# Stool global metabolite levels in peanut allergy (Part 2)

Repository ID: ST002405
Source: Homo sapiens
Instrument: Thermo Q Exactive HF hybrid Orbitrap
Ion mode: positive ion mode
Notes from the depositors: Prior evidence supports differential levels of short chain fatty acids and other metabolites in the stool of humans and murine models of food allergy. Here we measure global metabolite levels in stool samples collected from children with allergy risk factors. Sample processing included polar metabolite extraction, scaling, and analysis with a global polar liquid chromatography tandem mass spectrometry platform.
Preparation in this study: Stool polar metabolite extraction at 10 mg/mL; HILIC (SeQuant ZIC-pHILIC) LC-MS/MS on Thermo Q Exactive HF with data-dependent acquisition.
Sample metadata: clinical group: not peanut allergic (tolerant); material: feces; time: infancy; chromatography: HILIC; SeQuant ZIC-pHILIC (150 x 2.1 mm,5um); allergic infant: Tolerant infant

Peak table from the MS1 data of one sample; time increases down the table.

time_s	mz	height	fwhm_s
303	276.144	1.5e5	33
303	112.087	1.5e5	10
303	215.568	1.3e5	33
304	274.139	5.5e5	41
304	104.071	5.3e5	26
304	282.132	4.5e5	31
304	240.123	3.6e5	21
304	200.092	3.5e5	28
304	243.134	3.3e5	16
304	182.081	2.6e5	41
304	326.170	2.4e5	41
304	215.049	2.2e5	18
304	218.102	1.9e5	10
304	180.088	1.6e5	13
304	170.093	1.4e5	19
304	151.097	1.4e5	19
304	216.123	1.3e5	51
304	186.096	1.3e5	12
304	391.207	1.2e5	20
306	225.124	6.7e5	28
306	172.097	6.6e5	29
306	282.134	6.3e5	27
306	343.247	5.2e5	25
306	214.119	4.2e5	17
306	204.143	3.7e5	37
306	126.055	3.5e5	15
306	142.087	3.4e5	29
306	219.096	2.7e5	18
306	351.168	2.7e5	20
306	211.108	2.3e5	12
306	232.119	1.9e5	18
306	128.070	1.8e5	12
306	254.150	1.8e5	15
306	174.124	1.6e5	17
306	81.045	1.6e5	7
306	273.097	1.3e5	20
306	296.716	1.2e5	8
306	369.212	1.2e5	33
308	531.264	7.2e5	24
308	255.072	5.9e5	16
308	213.107	4.9e5	15
308	278.130	3.1e5	32
308	351.164	2.6e5	24
308	227.122	2.0e5	18
308	236.057	1.8e5	13
308	100.058	1.8e5	21
308	204.160	1.4e5	18
308	224.092	1.3e5	14
308	239.140	1.2e5	26
308	74.097	1.2e5	27
309	466.239	3.7e5	24
309	278.132	2.7e5	23
309	246.098	2.6e5	19
309	188.092	2.2e5	9
309	125.072	2.2e5	16
309	86.097	1.8e5	31
309	210.124	1.4e5	22
309	284.160	1.2e5	24
310	157.098	6.5e5	19
310	343.244	4.8e5	25
310	457.275	4.3e5	22
310	457.279	3.2e5	22
310	326.173	2.5e5	24
310	213.124	2.3e5	13
310	509.287	2.3e5	7
310	290.211	2.0e5	26
310	258.144	2.0e5	14
310	197.093	1.7e5	21
310	151.062	1.4e5	7
310	399.188	1.3e5	14
310	187.144	1.2e5	16
310	506.277	1.2e5	19
312	231.135	7.1e5	19
312	118.087	3.6e5	11
312	226.071	3.3e5	13
312	279.144	2.8e5	20
312	125.071	2.2e5	26
312	532.266	2.1e5	20
312	214.108	2.0e5	34
312	267.135	1.9e5	27
312	239.116	1.8e5	20
312	188.038	1.8e5	7
312	487.285	1.7e5	12
312	241.143	1.5e5	16
312	232.119	1.5e5	13
312	168.077	1.5e5	11
312	304.188	1.5e5	15
312	483.293	1.4e5	5
312	214.017	1.3e5	20
312	262.164	1.2e5	5
312	154.087	1.2e5	10
313	190.050	4.1e5	25
313	490.183	3.2e5	53
313	466.244	3.1e5	22
313	256.117	2.8e5	13
313	281.151	2.8e5	38
313	98.061	2.7e5	17
313	388.185	2.5e5	27
313	226.108	1.8e5	25
313	254.179	1.6e5	21
